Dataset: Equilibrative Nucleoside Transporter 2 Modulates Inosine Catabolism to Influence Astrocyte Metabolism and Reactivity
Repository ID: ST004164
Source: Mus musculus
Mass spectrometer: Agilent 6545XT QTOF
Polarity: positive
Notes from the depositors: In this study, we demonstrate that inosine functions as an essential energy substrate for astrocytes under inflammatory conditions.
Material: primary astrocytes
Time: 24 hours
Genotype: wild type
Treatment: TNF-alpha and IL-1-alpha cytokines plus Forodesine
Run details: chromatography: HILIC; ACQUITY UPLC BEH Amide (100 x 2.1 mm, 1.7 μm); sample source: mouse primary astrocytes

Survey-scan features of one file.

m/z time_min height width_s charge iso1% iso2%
127.075 0.12 3.3e2 5 - - -
195.138 0.13 4.0e2 21 - - -
140.002 0.14 3.7e2 10 - - -
153.091 0.14 4.6e2 4 - - -
112.076 0.16 3.7e2 8 - - -
109.101 0.17 4.1e2 3 - - -
79.054 0.17 3.4e2 7 - - -
447.344 0.18 3.8e2 15 - - -
126.021 0.18 3.1e2 6 - - -
247.004 0.18 3.1e2 2 - - -
239.127 0.18 2.7e2 4 - - -
78.956 0.19 2.9e2 3 - - -
184.180 0.21 3.2e2 10 - - -
146.926 0.21 3.0e2 5 - - -
217.104 0.22 2.9e2 3 - - -
306.856 0.22 2.8e2 3 - - -
81.913 0.24 2.8e2 7 - - -
126.021 0.28 3.0e2 10 - - -
95.060 0.29 3.2e2 8 - - -
425.362 0.32 3.2e2 11 - - -
82.914 0.32 2.4e2 4 - - -
118.122 0.33 4.0e2 3 - - -
157.975 0.33 2.9e2 13 - - -
266.865 0.34 3.3e2 31 - - -
115.076 0.34 2.7e2 5 - - -
483.414 0.34 2.9e2 16 - - -
123.055 0.35 3.2e2 8 - - -
180.979 0.36 2.9e2 7 - - -
181.126 0.36 2.9e2 3 - - -
112.076 0.36 2.8e2 5 - - -
217.104 0.37 3.5e2 6 - - -
112.095 0.38 4.2e2 33 - - -
75.092 0.39 3.4e2 4 - - -
153.091 0.40 3.6e2 10 - - -
109.101 0.40 3.5e2 9 - - -
251.982 0.40 3.1e2 10 - - -
142.122 0.41 2.9e2 7 - - -
99.044 0.42 4.0e2 25 - - -
169.086 0.43 4.2e2 20 - - -
180.101 0.43 3.1e2 7 - - -
82.914 0.44 2.8e2 7 - - -
123.055 0.45 3.5e2 3 - - -
425.362 0.45 3.1e2 7 - - -
449.358 0.45 3.0e2 21 - - -
85.066 0.45 2.8e2 5 - - -
107.086 0.48 3.1e2 5 - - -
140.002 0.49 3.8e2 26 - - -
97.065 0.50 5.9e2 12 - - -
356.855 0.51 3.9e2 12 - - -
118.122 0.52 3.3e2 9 - - -
101.060 0.52 3.2e2 6 - - -
217.104 0.52 2.4e2 5 - - -
121.101 0.55 4.4e2 40 - - -
124.076 0.57 5.8e2 28 - - -
109.102 0.57 4.4e2 9 - - -
109.064 0.57 3.4e2 5 - - -
82.065 0.57 3.1e2 3 - - -
101.008 0.58 3.8e2 44 - - -
247.003 0.58 3.5e2 34 - - -
85.065 0.58 3.1e2 6 - - -
184.180 0.58 3.0e2 2 - - -
195.138 0.58 2.9e2 10 - - -
157.975 0.59 3.0e2 6 - - -
447.344 0.59 2.8e2 15 - - -
99.044 0.59 3.9e2 17 - - -
217.104 0.61 3.5e2 7 - - -
82.065 0.66 3.8e2 7 - - -
101.060 0.68 3.1e2 5 - - -
123.055 0.68 3.1e2 10 - - -
79.054 0.68 2.7e2 4 - - -
112.076 0.69 4.3e2 23 - - -
118.122 0.69 3.7e2 12 - - -
169.086 0.70 3.1e2 5 - - -
180.978 0.70 3.1e2 6 - - -
447.343 0.70 2.9e2 8 - - -
126.022 0.71 3.7e2 11 - - -
94.065 0.71 2.8e2 6 - - -
124.076 0.72 5.5e2 10 - - -
356.856 0.73 2.3e2 4 - - -
169.133 0.74 3.1e2 8 - - -
123.055 0.77 3.7e2 3 - - -
115.076 0.77 3.2e2 6 - - -
217.104 0.78 2.9e2 5 - - -
413.265 0.78 2.8e2 3 - - -
425.362 0.78 2.8e2 5 - - -
196.168 0.79 3.3e2 4 - - -
113.115 0.79 4.1e2 20 - - -
675.260 0.80 1.2e3 2 - - -
752.403 0.80 8.9e2 2 - - -
686.357 0.81 1.3e3 2 - - -
727.382 0.81 8.7e2 2 - - -
628.193 0.81 7.6e2 3 1 54 -
480.156 0.81 6.2e2 2 - - -
313.273 0.82 1.2e3 2 - - -
485.289 0.82 1.2e3 2 - - -
226.180 0.82 7.6e2 2 - - -
167.055 0.82 6.8e2 2 - - -
281.050 0.82 6.6e2 2 - - -
207.032 0.82 6.2e2 2 - - -
445.119 0.82 5.1e2 2 - - -
195.138 0.82 3.9e2 2 - - -
437.193 0.83 1.2e3 2 - - -
352.321 0.83 8.7e2 2 - - -
292.202 0.83 6.5e2 2 - - -
107.086 0.83 5.8e2 3 - - -
113.060 0.83 5.2e2 15 - - -
149.045 0.83 4.5e2 2 - - -
91.054 0.84 7.8e2 4 - - -
496.420 0.84 6.1e2 2 - - -
540.446 0.84 5.5e2 2 - - -
482.404 0.84 5.2e2 2 - - -
452.394 0.84 4.7e2 2 - - -
485.964 0.84 1.2e3 10 - - -
838.908 0.84 8.8e2 8 - - -
604.944 0.84 8.8e2 10 - - -
955.891 0.84 7.6e2 9 - - -
725.920 0.84 7.3e2 9 - - -
606.941 0.84 5.4e2 12 - - -
142.122 0.84 4.9e2 2 - - -
719.929 0.85 1.1e3 9 - - -
387.192 0.85 9.7e2 3 - - -
489.959 0.85 9.7e2 9 - - -
840.906 0.85 8.2e2 9 - - -
1074.870 0.85 7.7e2 9 - - -
602.947 0.85 6.5e2 9 - - -
842.902 0.85 3.9e2 9 - - -
138.127 0.85 3.7e2 3 - - -
1193.850 0.85 3.1e2 2 - - -
1078.864 0.85 2.9e2 6 - - -
957.888 0.86 8.0e2 10 - - -
953.893 0.86 2.7e2 2 - - -
1072.872 0.87 5.1e2 12 - - -
1191.851 0.87 3.5e2 7 - - -
959.885 0.90 5.4e2 13 - - -
142.035 0.91 4.1e2 7 - - -
103.075 0.92 7.8e2 2 - - -
253.996 0.92 6.8e2 7 - - -
1076.867 0.92 5.8e2 9 - - -
273.167 0.93 1.3e3 2 - - -
59.049 0.93 1.3e3 3 - - -
124.025 0.93 1.0e3 4 - - -
476.305 0.93 9.4e2 2 - - -
372.976 0.93 7.6e2 18 - - -
520.333 0.93 6.2e2 2 - - -
564.358 0.93 5.3e2 2 - - -
289.162 0.93 4.4e2 2 - - -
226.180 0.93 4.4e2 2 - - -
371.227 0.93 3.4e2 2 - - -
82.998 0.93 1.0e3 4 - - -
349.182 0.93 8.4e2 3 - - -
327.200 0.94 1.2e3 7 - - -
251.999 0.94 1.0e3 18 - - -
104.107 0.94 7.7e2 17 - - -
143.019 0.94 4.9e2 4 - - -
138.910 0.94 3.3e2 2 - - -
101.008 0.95 6.0e2 3 - - -
124.076 0.95 4.9e2 14 - - -
158.996 0.95 4.7e2 3 - - -
194.164 0.95 4.4e2 14 - - -
434.312 0.95 3.7e2 9 - - -
305.157 0.96 1.3e3 6 - - -
300.201 0.96 5.9e2 8 - - -
163.959 0.96 3.6e2 3 - - -
141.110 0.97 1.0e3 8 - - -
473.264 0.97 7.4e2 10 - - -
85.910 0.97 3.8e2 5 - - -
142.122 0.97 3.1e2 4 - - -
194.117 0.98 1.1e3 12 - - -
203.223 0.98 8.2e2 6 - - -
146.165 0.98 4.0e2 8 - - -
118.122 0.98 3.1e2 8 - - -
284.179 0.98 2.9e2 3 - - -
215.223 1.00 1.4e3 9 - - -
271.175 1.02 2.4e2 3 - - -
129.139 1.03 5.7e2 8 - - -
226.180 1.03 2.7e2 4 - - -
165.054 1.03 3.3e2 6 - - -
112.077 1.03 3.0e2 3 - - -
135.081 1.04 3.4e2 5 - - -
222.112 1.06 4.1e2 15 - - -
228.194 1.08 2.8e2 3 - - -
172.132 1.08 3.3e2 2 - - -
90.935 1.10 3.0e2 5 - - -
139.092 1.12 4.0e2 16 - - -
281.160 1.12 3.3e2 5 - - -
202.180 1.13 5.9e2 14 - - -
254.007 1.13 4.8e2 7 - - -
157.095 1.13 1.3e3 2 - - -
366.000 1.13 1.0e3 4 - - -
177.112 1.13 6.0e2 4 - - -
143.082 1.13 5.8e2 5 - - -
368.015 1.13 5.1e2 11 - - -
402.071 1.13 4.4e2 3 - - -
347.037 1.13 3.4e2 3 - - -
348.031 1.14 3.5e2 5 - - -
223.977 1.15 4.5e2 12 - - -
105.954 1.18 4.7e2 19 - - -
251.981 1.18 2.9e2 4 - - -
427.377 1.18 7.4e2 9 - - -
143.118 1.19 5.4e2 9 - - -
